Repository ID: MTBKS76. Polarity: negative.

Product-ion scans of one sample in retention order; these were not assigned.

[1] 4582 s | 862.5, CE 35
268.0	20
300.7	20
379.8	15
462.7	15
565.0	17
582.2	14
608.2	24
621.1	29
705.0	14
726.4	17
791.9	27
792.5	15
793.4	27
794.6	41
801.4	15
806.4	14
811.3	16
815.0	100
815.7	36
816.4	29
818.3	23
825.7	40
826.6	16
839.8	16
843.2	67
845.7	47
847.2	16
860.6	21

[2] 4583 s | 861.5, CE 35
596.8	19
607.0	24
633.3	29
706.9	22
731.6	16
752.7	23
771.3	25
773.1	17
791.3	25
792.7	48
793.7	60
801.2	22
809.5	22
813.4	38
814.3	67
815.3	100
816.3	42
817.2	20
821.3	24
824.3	36
825.5	32
841.1	35
842.0	58
843.3	36
845.6	19
846.8	29
847.5	28
859.5	22

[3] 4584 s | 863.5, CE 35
255.3	19
293.0	25
549.7	20
551.4	30
577.3	19
605.2	25
623.0	21
625.2	24
642.8	21
649.4	21
720.4	20
726.4	27
765.7	18
783.5	22
794.2	89
795.0	100
798.9	24
804.5	16
807.7	38
815.9	57
817.9	16
818.7	30
826.5	25
833.2	33
834.3	19
844.3	18
845.1	42
846.5	82

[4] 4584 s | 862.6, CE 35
302.2	18
380.0	16
531.2	11
583.5	26
590.0	37
705.5	15
725.6	25
749.5	17
750.1	11
761.6	16
774.9	13
793.3	20
794.5	36
800.2	14
802.6	30
814.0	12
815.5	100
816.5	67
817.3	11
824.7	59
833.8	11
839.8	11
843.5	32
845.1	12
845.8	13
849.6	18
859.4	13
862.6	18

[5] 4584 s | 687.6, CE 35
641.5	100

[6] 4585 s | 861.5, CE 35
427.1	23
598.4	15
618.9	28
701.6	22
703.6	16
706.5	25
724.9	25
756.0	23
781.1	18
791.4	70
792.4	18
794.3	18
797.0	18
800.3	24
803.3	19
814.4	100
815.2	62
816.2	43
817.5	20
818.3	23
824.2	50
826.8	27
829.5	16
841.5	33
843.6	21
844.9	18
846.1	32
859.3	22

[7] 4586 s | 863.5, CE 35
507.1	25
535.3	22
548.0	29
551.2	33
609.1	35
622.1	36
636.0	24
706.5	31
709.0	29
725.9	26
726.6	34
788.9	39
793.3	44
794.7	93
801.9	25
815.1	96
816.8	47
817.8	60
819.2	34
825.3	40
831.5	60
843.1	56
843.9	62
844.5	47
845.4	100
846.6	25
849.4	22
862.0	22

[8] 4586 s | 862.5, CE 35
355.0	31
537.1	22
551.7	20
607.0	21
609.6	27
663.4	43
691.7	25
705.5	39
725.9	36
743.0	40
764.1	23
775.7	31
776.5	41
781.3	44
792.3	63
792.9	26
794.2	57
814.9	100
824.2	21
825.0	20
827.6	45
828.5	27
829.3	23
840.9	36
842.3	70
847.6	41
860.6	51
862.5	83

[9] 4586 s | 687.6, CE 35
641.5	100

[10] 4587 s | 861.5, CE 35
281.0	17
335.4	14
399.1	13
402.0	16
582.0	18
605.3	15
633.0	20
642.2	13
714.8	15
723.0	15
725.0	14
751.1	23
771.1	23
791.3	42
792.4	46
793.6	39
799.9	40
800.6	27
812.9	42
814.1	96
815.4	100
824.3	88
841.3	50
842.7	42
843.5	15
844.8	27
846.4	17
861.5	23

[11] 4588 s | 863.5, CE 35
477.0	62
524.4	40
535.1	59
593.0	48
608.8	52
610.1	43
622.0	100
635.3	46
641.3	43
671.1	33
673.4	34
725.8	54
726.8	39
748.1	35
751.3	32
757.7	40
783.1	45
801.3	42
802.1	33
815.0	87
815.6	81
816.3	60
817.7	59
818.8	32
826.9	51
831.5	42
846.5	87
861.6	45

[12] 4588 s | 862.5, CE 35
585.3	23
607.2	29
691.4	24
725.9	56
756.6	28
761.4	57
764.5	35
792.4	53
793.5	45
794.7	40
800.4	34
810.1	28
813.9	40
814.5	27
815.3	55
816.4	100
817.3	27
818.9	35
824.6	91
825.2	30
829.6	23
831.4	24
840.9	43
843.2	55
844.3	25
845.5	55
846.8	26
860.5	78

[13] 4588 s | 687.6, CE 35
641.5	100

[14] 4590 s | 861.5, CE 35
279.2	31
398.0	20
462.9	26
551.2	19
552.4	23
640.1	19
730.8	18
782.3	19
791.3	64
792.4	29
794.5	29
799.5	19
805.6	44
813.9	21
814.8	100
815.5	25
816.6	46
817.5	37
822.6	26
823.3	21
824.9	34
826.0	31
841.1	76
843.3	43
845.4	28
846.3	46
859.2	26
861.4	49

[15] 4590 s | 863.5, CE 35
265.1	22
345.0	8
439.0	11
520.2	10
552.6	13
581.4	11
605.5	13
610.3	20
611.2	9
625.6	11
717.9	10
725.8	15
750.4	13
761.2	13
766.2	8
779.5	12
793.2	22
794.4	32
801.4	11
815.4	35
816.4	100
818.2	12
822.8	9
831.7	9
845.3	21
846.3	11
849.2	21
861.5	32

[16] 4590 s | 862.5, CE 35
309.0	20
463.3	26
595.2	24
597.8	23
611.2	28
639.7	18
688.9	18
722.3	26
733.3	19
768.8	54
792.5	52
793.5	87
794.3	67
795.1	31
799.6	21
800.3	44
813.5	24
814.4	86
815.6	81
816.4	88
817.9	34
824.6	32
825.3	45
826.4	26
829.5	32
842.5	30
845.6	100
860.3	26

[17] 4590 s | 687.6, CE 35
641.5	100

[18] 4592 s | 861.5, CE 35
343.3	24
488.9	22
551.8	30
562.3	22
597.3	22
621.3	31
633.6	24
717.2	25
724.5	22
782.3	29
792.2	36
793.4	41
800.4	26
805.3	37
813.4	100
814.9	72
816.3	54
817.2	33
824.5	46
825.8	29
832.6	23
840.9	52
843.5	22
844.4	37
845.6	33
846.4	23
847.8	25
859.5	36

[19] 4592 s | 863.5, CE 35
340.6	17
531.3	15
535.4	23
551.1	29
610.3	22
625.1	20
643.3	21
644.9	24
678.4	20
710.4	21
725.5	43
772.1	18
777.1	31
794.1	39
808.1	26
815.7	100
816.8	76
824.8	15
825.7	84
826.6	18
828.3	22
842.7	17
843.5	14
846.4	19
847.7	44
848.6	15
849.4	23
850.6	21

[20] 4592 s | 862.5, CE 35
452.1	22
463.8	21
537.0	23
582.3	17
611.2	21
621.2	17
623.3	25
708.8	28
718.6	23
724.5	20
726.0	34
776.5	41
791.7	17
792.6	55
794.2	55
797.9	25
800.4	40
801.4	27
814.5	34
815.5	74
816.6	30
817.5	18
824.5	32
837.4	20
843.1	100
845.6	44
849.5	27
860.5	29

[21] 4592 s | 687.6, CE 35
641.5	100

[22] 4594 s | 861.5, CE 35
400.8	16
551.0	15
577.2	20
605.1	39
618.8	22
619.9	16
706.5	23
772.1	22
775.0	34
776.4	25
793.3	17
794.7	31
801.4	21
803.7	31
814.0	100
814.7	27
815.4	30
817.0	40
818.5	19
819.5	20
825.9	17
831.2	21
842.7	19
843.5	45
844.3	16
845.9	19
859.3	26
861.5	26

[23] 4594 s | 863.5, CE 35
462.9	68
537.6	35
551.9	51
579.3	46
594.1	57
609.3	62
612.4	33
619.9	27
621.2	50
650.0	42
725.6	62
726.8	35
734.6	28
794.1	31
795.2	61
796.4	29
800.5	45
804.8	53
815.6	29
816.5	52
817.5	100
830.3	45
836.7	96
840.0	49
843.2	37
845.4	72
847.6	60
861.4	35

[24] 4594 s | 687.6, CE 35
641.5	100

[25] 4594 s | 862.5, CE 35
326.2	14
531.9	19
537.9	15
540.9	18
576.0	35
579.0	20
616.2	15
621.1	48
635.2	18
716.2	35
739.1	14
747.4	16
792.3	18
794.2	39
795.1	37
800.4	15
802.4	32
806.4	20
810.9	15
814.4	48
815.5	100
816.3	18
818.2	32
824.5	22
843.7	46
846.2	42
860.7	73
862.4	13

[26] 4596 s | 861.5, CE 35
460.9	46
607.2	26
730.6	29
750.8	35
764.3	30
768.5	31
771.4	30
791.4	60
792.6	100
793.5	57
794.2	36
799.2	26
800.4	54
801.3	29
803.3	44
806.5	34
813.2	32
814.4	78
815.3	69
816.1	42
817.2	24
824.3	36
841.4	48
842.3	51
843.5	36
845.3	45
859.6	73
861.6	26

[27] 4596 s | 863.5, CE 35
305.5	17
533.2	11
551.9	15
579.1	11
589.3	16
594.8	24
607.4	19
622.1	15
678.2	16
710.7	12
712.3	18
719.4	12
726.0	23
748.3	21
749.5	11
794.0	35
809.5	11
814.8	36
815.8	62
825.8	32
829.2	16
843.4	33
844.4	54
846.5	14
847.4	19
848.9	21
861.5	100
863.3	13

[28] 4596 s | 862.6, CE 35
449.4	29
477.5	30
648.9	48
676.3	45
726.6	37
732.4	33
747.4	33
769.3	35
780.1	30
788.9	36
792.5	43
794.2	59
800.4	31
804.7	31
806.5	30
814.9	99
815.5	53
817.1	37
824.7	62
826.2	42
831.5	44
833.1	41
838.3	36
843.5	43
844.4	52
845.2	32
846.6	61
860.7	100

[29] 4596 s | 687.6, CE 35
641.5	100

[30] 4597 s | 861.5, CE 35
488.1	12
566.8	13
684.1	13
719.5	22
723.9	22
725.7	16
730.6	25
769.5	24
770.5	16
772.5	23
791.5	21
803.7	17
807.2	12
813.4	31
814.4	100
815.3	59
816.5	26
819.2	13
824.1	19
824.9	22
825.6	21
826.6	24
834.1	12
841.3	53
842.8	30
843.5	88
845.3	51
859.3	27

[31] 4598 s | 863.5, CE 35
523.6	25
537.2	17
561.4	28
593.3	20
609.4	50
621.0	26
621.8	44
623.3	34
663.4	48
664.4	18
670.3	18
678.2	26
703.8	18
725.2	19
726.9	15
774.4	21
778.5	17
794.9	41
802.2	23
816.1	100
824.0	46
825.4	17
843.5	34
845.1	40
845.7	62
846.4	18
847.0	16
861.5	38

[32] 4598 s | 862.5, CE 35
280.9	19
517.2	30
616.1	22
621.5	51
623.2	45
651.9	48
668.0	36
674.8	19
724.8	21
726.6	62
733.3	42
756.9	39
764.4	29
771.4	36
792.1	34
800.3	65
802.6	21
810.2	34
814.3	66
815.4	100
816.2	45
818.5	32
824.9	32
843.1	92
844.5	83
845.7	19
846.7	48
849.4	22

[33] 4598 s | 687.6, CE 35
641.6	100

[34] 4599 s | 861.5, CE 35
493.4	13
533.0	14
537.3	21
557.2	19
593.1	21
638.9	12
725.8	25
742.7	22
766.5	20
784.3	19
791.6	60
792.6	55
793.6	30
795.3	18
797.0	16
799.6	31
805.3	17
807.5	13
813.4	69
814.3	26
815.4	100
816.4	48
826.3	24
830.5	13
841.4	42
843.5	23
859.4	32
861.5	21

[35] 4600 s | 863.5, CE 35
283.9	31
395.7	31
593.4	91
611.2	49
622.1	100
623.2	77
640.4	29
647.3	40
726.3	67
741.6	39
761.5	37
762.5	41
775.3	33
777.2	87
793.4	90
794.4	83
815.8	88
816.8	58
817.7	30
824.8	54
825.6	33
826.7	60
843.4	48
845.5	41
846.5	45
847.3	34
861.5	54
863.7	33

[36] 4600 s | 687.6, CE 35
641.5	100

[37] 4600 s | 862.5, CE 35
302.1	27
379.9	54
488.6	15
505.7	18
508.1	18
537.6	17
544.2	24
705.4	20
713.2	20
761.6	26
774.4	27
783.7	21
792.9	19
793.5	25
797.1	21
801.4	21
804.5	19
815.0	66
816.2	100
817.3	46
818.1	22
824.7	59
831.7	19
842.2	18
843.2	83
844.4	59
847.5	64
858.5	17

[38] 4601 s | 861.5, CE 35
305.8	24
433.2	24
552.4	27
606.1	38
607.2	23
635.9	23
724.5	40
730.5	26
731.7	31
764.2	47
770.2	22
791.0	34
792.2	54
793.4	77
799.7	40
800.4	23
804.0	23
805.4	26
808.6	23
813.6	32
814.3	44
815.6	62
824.4	45
828.9	29
839.4	34
840.9	75
842.8	77
845.2	100

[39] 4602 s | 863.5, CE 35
344.2	26
356.1	52
484.6	38
495.0	32
547.4	38
552.8	40
560.8	40
583.2	27
589.4	45
622.3	52
624.6	30
642.0	61
703.3	28
705.9	25
733.2	27
742.5	36
757.7	76
795.6	46
803.5	37
804.6	26
812.2	47
815.8	93
816.4	65
817.4	100
843.9	91
846.4	37
847.3	33
861.5	50

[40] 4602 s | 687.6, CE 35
641.5	100

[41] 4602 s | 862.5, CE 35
309.1	30
398.2	18
445.2	30
552.1	34
553.8	23
578.3	17
591.3	25
593.3	23
605.2	20
607.4	40
663.6	19
705.5	30
708.3	21
719.2	18
726.0	69
766.8	23
776.2	37
792.6	39
794.4	100
801.9	50
815.5	33
816.7	67
841.0	19
843.4	62
844.9	45
846.4	64
847.4	23
860.4	19

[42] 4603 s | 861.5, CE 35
472.6	25
551.3	22
558.1	27
577.3	22
579.6	31
597.7	26
605.2	25
706.8	24
724.8	32
765.4	24
774.5	26
786.4	24
790.7	29
791.4	66
792.4	36
793.1	31
794.0	55
799.6	64
813.6	100
815.4	74
816.7	50
824.5	70
841.2	76
843.0	80
844.2	32
845.2	25
859.3	45
861.6	52

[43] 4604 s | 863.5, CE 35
302.2	33
537.1	23
561.8	21
622.0	29
639.4	20
657.3	27
705.4	22
719.4	29
731.5	20
736.4	25
750.9	20
782.1	27
789.9	32
794.9	50
798.3	23
800.6	30
803.6	26
816.5	100
817.5	32
820.4	32
825.4	18
844.6	35
845.3	37
846.5	36
847.7	78
848.7	31
861.4	23
863.6	19

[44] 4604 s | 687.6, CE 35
641.5	100

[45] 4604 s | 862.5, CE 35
533.4	16
535.3	18
552.2	23
558.1	28
581.3	19
591.4	31
595.6	17
607.2	17
621.5	29
639.2	18
730.8	20
764.3	20
767.6	33
773.4	21
792.3	26
793.7	36
794.7	79
801.4	24
802.7	17
815.6	100
817.1	30
818.3	21
824.5	31
838.4	16
841.1	52
843.3	63
845.8	49
861.0	18

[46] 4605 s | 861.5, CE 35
463.0	15
512.4	25
522.6	12
525.2	13
537.1	11
577.0	18
579.7	12
616.9	16
618.1	11
622.1	12
704.4	28
776.5	32
780.4	17
792.9	12
794.2	20
799.1	13
801.0	16
804.5	22
805.8	20
814.1	100
815.3	58
816.3	39
824.6	28
842.4	20
843.0	14
843.9	36
845.3	54
859.6	11

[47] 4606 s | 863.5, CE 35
360.1	22
538.1	29
546.3	23
549.1	21
581.9	33
631.9	22
637.5	24
646.9	30
763.2	59
769.8	65
789.9	21
793.4	26
794.4	52
801.5	21
805.9	47
814.7	89
815.5	85
817.0	51
817.6	32
818.4	36
819.7	32
832.7	45
843.5	40
844.5	33
845.5	100
846.3	37
848.3	48
859.4	29

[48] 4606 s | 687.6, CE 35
641.5	100

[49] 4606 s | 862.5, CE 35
254.1	19
445.0	41
518.4	23
530.9	29
552.1	40
577.3	25
605.2	21
724.4	23
726.6	38
764.3	21
765.1	20
773.3	22
793.5	45
794.5	21
798.3	20
800.7	28
808.6	32
809.9	21
814.2	28
815.2	87
816.8	52
824.5	100
831.4	27
843.5	75
844.4	21
845.2	30
860.5	21
862.6	23

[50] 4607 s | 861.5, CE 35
296.0	25
391.3	30
489.7	34
617.3	29
668.5	31
712.8	33
730.4	29
746.3	38
761.1	45
768.5	28
791.5	44
792.7	96
793.7	34
800.8	39
810.4	24
814.3	82
815.2	92
815.9	55
817.0	100
822.2	22
824.4	25
825.3	27
839.3	22
841.4	34
842.4	42
843.3	52
844.8	28
859.4	54

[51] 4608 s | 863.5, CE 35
577.0	22
589.3	22
592.5	17
593.8	16
617.2	17
619.5	16
621.6	22
636.9	23
663.2	39
706.0	16
725.7	22
726.5	25
779.9	19
785.3	14
793.6	40
794.7	44
795.6	15
809.3	21
815.6	56
816.2	100
817.7	92
825.5	17
831.6	21
844.2	20
845.8	34
847.2	20
861.8	15
863.2	23
